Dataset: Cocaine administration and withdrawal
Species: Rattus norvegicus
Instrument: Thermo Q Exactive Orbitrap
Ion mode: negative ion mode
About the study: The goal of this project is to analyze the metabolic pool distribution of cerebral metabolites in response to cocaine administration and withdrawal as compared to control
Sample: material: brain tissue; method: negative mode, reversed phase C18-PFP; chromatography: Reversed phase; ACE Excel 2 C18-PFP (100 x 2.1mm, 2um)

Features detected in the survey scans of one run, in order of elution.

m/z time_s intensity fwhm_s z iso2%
880.9 39 1.6e4 2 - -
711.5 39 1.6e4 2 - -
815.7 39 1.5e4 3 - -
448.0 39 1.5e4 4 - -
556.9 39 1.5e4 4 - -
912.7 39 1.5e4 5 - -
608.2 39 1.5e4 2 - -
198.0 39 1.4e4 2 - -
520.8 39 1.4e4 3 - -
814.0 39 1.3e4 3 - -
587.9 39 1.3e4 5 - -
547.0 39 1.2e4 4 - -
934.8 39 1.2e4 5 - -
521.7 39 1.1e4 3 - -
504.8 40 4.3e4 3 - -
401.8 40 3.8e4 2 - -
707.0 40 3.4e4 2 - -
765.9 40 3.2e4 4 1 -
399.9 40 3.2e4 3 - -
323.9 40 3.1e4 4 - -
302.1 40 3.0e4 5 - -
588.8 40 2.7e4 3 - -
726.9 40 2.7e4 2 - -
283.1 40 2.7e4 5 - -
407.7 40 2.6e4 3 - -
781.6 40 2.5e4 2 - -
836.0 40 2.5e4 3 - -
635.8 40 2.5e4 4 - -
879.1 40 2.4e4 3 - -
740.6 40 2.4e4 3 - -
674.0 40 2.4e4 2 - -
282.2 40 2.2e4 3 - -
968.4 40 2.2e4 3 - -
712.7 40 2.2e4 2 - -
199.0 40 2.1e4 2 - -
647.9 40 2.1e4 2 1 -
488.7 40 2.1e4 3 - -
621.9 40 2.1e4 4 - -
873.8 40 2.1e4 3 - -
916.0 40 2.0e4 4 - -
